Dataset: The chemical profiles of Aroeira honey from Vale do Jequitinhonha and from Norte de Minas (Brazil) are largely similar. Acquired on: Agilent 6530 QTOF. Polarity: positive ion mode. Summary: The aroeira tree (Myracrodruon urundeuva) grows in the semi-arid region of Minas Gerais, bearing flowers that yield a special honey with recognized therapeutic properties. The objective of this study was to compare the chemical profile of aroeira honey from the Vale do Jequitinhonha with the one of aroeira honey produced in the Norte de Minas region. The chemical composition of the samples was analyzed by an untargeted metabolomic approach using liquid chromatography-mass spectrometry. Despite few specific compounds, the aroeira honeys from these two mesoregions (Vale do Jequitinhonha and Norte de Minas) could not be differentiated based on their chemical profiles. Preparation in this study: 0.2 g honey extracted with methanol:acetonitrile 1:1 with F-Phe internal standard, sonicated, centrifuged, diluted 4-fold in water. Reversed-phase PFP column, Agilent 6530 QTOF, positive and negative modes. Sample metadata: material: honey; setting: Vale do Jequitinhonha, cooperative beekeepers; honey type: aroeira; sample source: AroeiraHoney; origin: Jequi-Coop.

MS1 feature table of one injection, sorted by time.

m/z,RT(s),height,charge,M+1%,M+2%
221.091,334,1.5e3,-,-,-
320.122,335,2.2e3,-,-,-
198.930,335,1.0e3,-,-,-
240.943,335,2.9e3,-,-,-
393.298,335,1.5e3,-,-,-
204.055,335,1.0e3,-,-,-
207.035,336,1.1e3,-,-,-
135.043,336,1.1e3,-,-,-
289.090,336,2.3e3,-,-,-
441.293,336,1.1e3,-,-,-
193.931,337,1.0e3,-,-,-
122.968,337,1.8e3,-,-,-
170.080,337,1.3e3,-,-,-
103.055,338,2.5e3,-,-,-
102.128,338,2.3e3,-,-,-
149.060,338,1.6e3,-,-,-
206.092,338,1.2e3,-,-,-
275.110,339,1.4e3,-,-,-
118.065,340,1.2e3,-,-,-
316.993,340,1.1e3,-,-,-
180.102,340,2.1e3,-,-,-
140.956,340,1.6e3,-,-,-
339.154,340,1.4e3,-,-,-
382.147,341,1.1e3,-,-,-
255.271,341,1.2e3,-,-,-
351.120,341,1.1e3,-,-,-
320.114,342,4.0e3,-,-,-
229.060,343,2.2e3,-,-,-
122.053,343,1.1e3,-,-,-
250.088,343,1.1e3,-,-,-
128.050,343,1.1e3,-,-,-
149.060,344,1.6e3,-,-,-
321.115,344,1.0e3,-,-,-
231.077,344,3.2e3,-,-,-
130.065,345,2.3e3,-,-,-
157.077,345,1.3e3,-,-,-
100.935,346,1.5e3,-,-,-
141.958,346,1.5e3,-,-,-
441.296,346,9.7e2,-,-,-
234.150,346,1.3e3,-,-,-
384.195,346,1.1e3,-,-,-
129.103,347,9.9e2,-,-,-
125.023,347,1.1e3,-,-,-
297.243,347,1.0e3,-,-,-
250.165,348,1.9e3,-,-,-
232.150,348,3.4e3,-,-,-
100.933,349,2.2e3,-,-,-
174.992,349,9.6e2,-,-,-
265.024,350,1.4e3,-,-,-
299.114,350,2.2e3,-,-,-
290.115,351,3.9e3,1,21,-
140.071,351,3.5e3,-,-,-
241.106,351,2.8e3,-,-,-
311.115,351,1.1e3,-,-,-
156.077,351,1.1e3,-,-,-
207.030,351,1.2e3,-,-,-
232.154,352,3.2e3,-,-,-
152.982,352,1.6e3,-,-,-
109.945,352,1.9e3,-,-,-
102.945,352,1.2e3,-,-,-
152.982,353,1.6e3,-,-,-
109.101,353,1.0e3,-,-,-
245.077,353,1.0e3,-,-,-
105.036,353,1.0e3,-,-,-
261.044,353,9.7e2,-,-,-
194.118,354,2.4e3,-,-,-
140.957,354,1.7e3,-,-,-
322.129,354,3.3e3,-,-,-
234.153,354,1.2e3,-,-,-
216.980,354,1.1e3,-,-,-
265.026,354,1.1e3,-,-,-
339.156,355,2.7e3,1,26,-
110.009,355,2.4e3,-,-,-
303.147,355,1.4e3,-,-,-
166.959,355,1.3e3,-,-,-
323.131,355,1.3e3,-,-,-
429.239,355,1.1e3,-,-,-
180.040,355,9.7e2,-,-,-
543.182,355,3.1e3,-,-,-
263.096,355,1.4e3,-,-,-
234.148,355,1.2e3,-,-,-
138.055,355,1.0e3,-,-,-
273.183,355,9.6e2,-,-,-
381.144,356,4.3e3,-,-,-
315.157,356,2.2e3,-,-,-
130.066,356,1.7e3,-,-,-
399.139,356,1.0e3,-,-,-
141.004,356,1.0e3,-,-,-
126.968,356,1.8e3,-,-,-
177.102,356,1.5e3,-,-,-
132.044,356,1.3e3,-,-,-
132.081,356,1.3e3,-,-,-
383.146,357,3.0e3,-,-,-
246.086,357,1.1e3,-,-,-
174.991,358,1.4e3,-,-,-
351.120,358,1.4e3,-,-,-
441.803,358,1.2e3,-,-,-
134.942,358,9.9e2,-,-,-
116.931,359,1.5e3,-,-,-
152.980,359,1.5e3,-,-,-
170.998,359,1.4e3,-,-,-
124.039,360,1.6e3,-,-,-
219.047,360,1.1e3,-,-,-
136.063,360,1.1e3,-,-,-
353.170,361,1.4e3,-,-,-
193.931,361,1.1e3,-,-,-
123.117,361,1.0e3,-,-,-
313.091,361,1.5e3,-,-,-
174.102,361,1.4e3,-,-,-
266.101,362,1.3e3,-,-,-
122.056,362,1.2e3,-,-,-
250.166,362,1.2e3,-,-,-
216.978,362,1.0e3,-,-,-
193.928,362,9.6e2,-,-,-
194.118,363,2.8e3,-,-,-
414.271,363,1.8e3,-,-,-
109.944,363,2.0e3,-,-,-
341.268,363,1.0e3,-,-,-
419.317,363,1.0e3,-,-,-
122.096,364,3.6e3,-,-,-
105.034,364,1.5e3,-,-,-
133.064,364,1.0e3,-,-,-
138.057,364,1.0e3,-,-,-
121.030,364,3.9e3,-,-,-
297.241,364,3.5e3,1,29,-
315.157,364,3.1e3,-,-,-
179.071,364,1.8e3,-,-,-
353.305,364,1.4e3,-,-,-
245.077,364,1.2e3,-,-,-
273.221,364,9.8e2,-,-,-
493.180,364,9.8e2,-,-,-
393.298,365,2.9e3,1,35,-
279.161,365,2.4e3,-,-,-
579.292,365,1.6e3,-,-,-
261.045,365,1.5e3,-,-,-
325.274,365,1.4e3,-,-,-
255.268,365,1.4e3,-,-,-
135.081,365,1.3e3,-,-,-
234.151,365,1.3e3,-,-,-
145.121,365,1.2e3,-,-,-
166.123,365,1.1e3,-,-,-
329.173,365,3.3e3,1,23,-
511.193,365,1.9e3,1,42,-
271.205,365,1.0e3,-,-,-
273.186,366,1.7e3,-,-,-
943.994,366,1.4e3,-,-,-
161.061,366,2.7e3,-,-,-
167.034,366,1.4e3,-,-,-
299.162,366,1.3e3,-,-,-
325.270,366,1.0e3,-,-,-
109.101,367,1.1e3,-,-,-
308.111,367,1.1e3,-,-,-
265.255,367,9.9e2,-,-,-
371.315,367,1.0e3,-,-,-
308.115,367,9.7e2,-,-,-
313.178,368,1.3e3,-,-,-
180.102,369,3.4e3,-,-,-
136.063,369,1.9e3,-,-,-
129.054,369,1.1e3,-,-,-
141.002,370,1.3e3,-,-,-
150.077,370,1.2e3,-,-,-
150.113,370,1.0e3,-,-,-
282.122,370,2.0e3,-,-,-
158.998,370,1.3e3,-,-,-
170.996,370,1.1e3,-,-,-
144.101,370,1.0e3,-,-,-
265.025,371,1.7e3,-,-,-
365.130,371,1.4e3,-,-,-
127.073,372,1.2e3,-,-,-
113.059,372,1.1e3,-,-,-
173.072,372,2.8e3,-,-,-
149.057,373,1.8e3,-,-,-
313.089,373,1.1e3,-,-,-
120.907,373,9.7e2,-,-,-
351.123,374,3.9e3,-,-,-
131.049,374,1.3e3,-,-,-
140.954,374,1.1e3,-,-,-
318.158,374,1.0e3,-,-,-
146.062,375,1.0e3,-,-,-
135.044,375,1.6e3,-,-,-
208.098,375,1.6e3,-,-,-
274.108,376,3.7e3,-,-,-
220.098,376,3.1e3,-,-,-
244.098,376,3.0e3,-,-,-
166.086,376,2.3e3,-,-,-
279.161,376,1.7e3,-,-,-
330.146,376,1.6e3,-,-,-
162.130,376,1.3e3,-,-,-
303.148,376,9.8e2,-,-,-
174.091,376,1.7e3,-,-,-
280.119,376,1.6e3,-,-,-
136.074,376,1.3e3,-,-,-
158.097,376,1.1e3,-,-,-
137.965,377,1.7e3,-,-,-
131.071,377,1.3e3,-,-,-
135.043,377,1.2e3,-,-,-
115.054,377,1.6e3,-,-,-
140.959,377,1.4e3,-,-,-
142.064,377,1.2e3,-,-,-
315.154,377,1.1e3,-,-,-
133.085,377,1.0e3,-,-,-
131.073,377,9.8e2,-,-,-
100.936,378,1.2e3,-,-,-
114.066,378,1.0e3,-,-,-
134.941,378,9.7e2,-,-,-
143.072,378,2.0e3,-,-,-
320.113,378,1.4e3,-,-,-
126.968,378,1.3e3,-,-,-
170.998,378,1.1e3,-,-,-
117.057,378,1.0e3,-,-,-
207.035,378,9.6e2,-,-,-
323.126,379,2.0e3,-,-,-
234.149,379,1.0e3,-,-,-
339.157,380,2.1e3,-,-,-
315.160,381,1.4e3,-,-,-
126.950,381,1.1e3,-,-,-
159.090,381,9.7e2,-,-,-
232.097,382,2.3e3,-,-,-
236.149,382,1.1e3,-,-,-
311.077,382,1.5e3,-,-,-
107.086,382,1.3e3,-,-,-
279.158,383,1.4e3,-,-,-
122.054,383,1.3e3,-,-,-
114.948,383,1.0e3,-,-,-
189.103,383,1.0e3,-,-,-
133.928,384,2.1e3,-,-,-
107.071,384,1.1e3,-,-,-
161.060,384,1.5e3,-,-,-
273.186,384,1.2e3,-,-,-
353.304,384,1.2e3,-,-,-
140.956,384,1.0e3,-,-,-
144.101,384,1.0e3,-,-,-
280.120,385,9.8e2,-,-,-
111.045,385,2.2e3,-,-,-
166.959,385,1.3e3,-,-,-
105.071,385,1.2e3,-,-,-
158.060,386,1.5e3,-,-,-
441.298,386,1.0e3,-,-,-
240.124,386,1.1e3,-,-,-
119.051,386,1.1e3,-,-,-
248.148,388,1.1e3,-,-,-
441.805,388,1.0e3,-,-,-
379.186,388,1.8e3,-,-,-
365.107,389,1.6e3,-,-,-
136.075,389,1.1e3,-,-,-
546.149,390,1.6e3,-,-,-
652.244,391,3.9e3,1,35,-
144.080,391,2.6e3,-,-,-
418.036,391,2.5e3,-,-,-
412.092,391,2.1e3,-,-,-
178.123,391,2.1e3,-,-,-
145.050,391,1.4e3,-,-,-
218.079,391,1.4e3,-,-,-
284.138,391,1.3e3,-,-,-
192.102,391,1.1e3,-,-,-
150.092,392,2.0e3,-,-,-
388.078,392,1.8e3,-,-,-
310.076,392,1.4e3,-,-,-
293.178,392,1.0e3,-,-,-
402.064,392,3.0e3,-,-,-
274.108,392,2.8e3,1,26,-
721.217,392,1.4e3,-,-,-
228.102,392,1.2e3,-,-,-
129.070,392,1.2e3,-,-,-
404.065,392,1.1e3,-,-,-
709.190,393,3.6e3,1,43,31
420.033,393,1.4e3,-,-,-
170.997,393,1.3e3,-,-,-
311.076,393,2.3e3,-,-,-
244.097,393,2.1e3,-,-,-
715.200,393,2.0e3,1,51,-
331.148,393,1.9e3,-,-,-
190.086,393,1.9e3,-,-,-
679.232,393,1.6e3,-,-,-
293.173,393,1.4e3,-,-,-
386.084,393,1.3e3,-,-,-
236.094,393,1.0e3,-,-,-
708.181,394,1.2e3,-,-,-
143.059,394,2.2e3,-,-,-
174.090,394,1.5e3,-,-,-
134.096,394,1.2e3,-,-,-
1058.295,394,1.2e3,-,-,-
127.039,395,3.0e3,-,-,-
276.056,395,2.8e3,-,-,-
280.119,395,2.4e3,-,-,-
298.129,395,2.0e3,-,-,-
202.085,395,1.5e3,-,-,-
112.040,395,1.3e3,-,-,-
367.097,395,3.2e3,-,-,-
294.124,395,2.7e3,-,-,-
163.123,395,1.6e3,-,-,-
109.029,395,1.6e3,-,-,-
204.102,395,1.3e3,-,-,-
405.176,395,1.3e3,-,-,-
260.081,395,1.2e3,-,-,-
501.158,396,2.5e3,-,-,-
266.130,396,2.3e3,-,-,-
264.055,396,2.2e3,-,-,-
677.243,396,1.9e3,-,-,-
753.152,396,1.1e3,-,-,-
268.118,396,1.0e3,-,-,-
464.063,396,2.1e3,-,-,-
731.171,396,2.1e3,-,-,-
700.234,396,1.7e3,-,-,-
262.108,396,1.3e3,-,-,-
708.189,396,1.2e3,-,-,-
120.751,396,1.0e3,-,-,-
264.572,396,1.0e3,-,-,-
680.236,396,9.6e2,-,-,-
855.271,397,2.2e3,1,45,-
117.058,397,2.0e3,-,-,-
135.093,397,1.2e3,-,-,-
230.078,397,1.1e3,-,-,-
332.111,397,3.8e3,-,-,-
528.144,397,2.6e3,1,53,24
515.186,397,2.3e3,1,41,55
701.214,397,2.0e3,1,34,-
553.147,397,2.0e3,1,43,-
499.165,397,1.5e3,-,-,-
517.174,397,1.4e3,-,-,-
387.164,397,1.3e3,-,-,-
101.038,397,1.2e3,-,-,-
730.167,397,1.2e3,-,-,-
549.170,397,1.1e3,-,-,-
333.110,397,1.1e3,-,-,-
306.130,397,9.6e2,-,-,-
210.050,398,3.8e3,-,-,-
520.204,398,2.9e3,1,38,-
382.059,398,2.6e3,1,30,-
255.983,398,2.4e3,1,28,51
302.011,398,2.1e3,-,-,-
518.214,398,1.9e3,1,48,-
544.113,398,1.7e3,-,-,-
385.086,398,1.7e3,-,-,-
368.095,398,1.6e3,-,-,-
230.082,398,1.6e3,-,-,-
539.159,398,1.6e3,-,-,-
250.041,398,1.6e3,-,-,-
723.196,398,1.5e3,-,-,-
381.051,398,1.4e3,-,-,-
547.139,398,1.4e3,1,45,-
556.169,398,1.2e3,-,-,-
753.159,398,1.2e3,-,-,-
752.146,398,1.2e3,-,-,-
542.181,398,1.0e3,-,-,-
148.075,398,4.1e3,-,-,-
188.068,398,2.8e3,-,-,-
339.106,398,2.3e3,-,-,-
292.026,398,1.5e3,-,-,-
310.078,398,1.4e3,-,-,-
1104.248,398,1.4e3,1,60,-
734.187,398,1.2e3,1,52,-
321.095,398,1.1e3,-,-,-
896.246,398,1.1e3,-,-,-
339.154,398,1.1e3,-,-,-
120.671,398,1.1e3,-,-,-
750.160,398,1.1e3,-,-,-
569.122,398,1.0e3,-,-,-
391.094,399,2.0e3,-,-,-
474.184,399,2.0e3,1,31,-
299.114,399,1.6e3,-,-,-
292.028,399,1.2e3,-,-,-
493.198,399,1.1e3,-,-,-
120.650,399,1.1e3,-,-,-
354.136,399,1.0e3,-,-,-
454.171,399,1.6e3,-,-,-
202.094,400,1.9e3,-,-,-
133.083,400,1.7e3,-,-,-
266.130,400,1.6e3,-,-,-
156.078,401,1.2e3,-,-,-
321.140,401,2.8e3,-,-,-
342.106,401,1.1e3,-,-,-
302.143,402,3.2e3,-,-,-
140.954,402,1.1e3,-,-,-
265.022,402,9.9e2,-,-,-
297.240,403,1.0e3,-,-,-
167.035,403,1.3e3,-,-,-
220.118,404,3.6e3,1,17,-
202.107,405,2.4e3,-,-,-
529.202,405,1.7e3,-,-,-
144.081,405,1.7e3,-,-,-
184.098,405,1.2e3,-,-,-
140.958,405,1.1e3,-,-,-
185.109,405,9.7e2,-,-,-
365.106,405,1.6e3,-,-,-
349.178,405,1.4e3,-,-,-
319.129,405,1.3e3,-,-,-
122.969,406,1.5e3,-,-,-
167.088,406,1.3e3,-,-,-
315.158,406,1.2e3,-,-,-
389.179,406,4.1e3,1,31,-
105.036,406,9.6e2,-,-,-
283.124,407,2.8e3,-,-,-
409.159,407,1.2e3,-,-,-
132.102,407,1.1e3,-,-,-
265.026,408,1.1e3,-,-,-
134.097,408,3.3e3,-,-,-
135.044,408,1.5e3,-,-,-
313.132,408,1.3e3,-,-,-
244.944,409,1.6e3,-,-,-
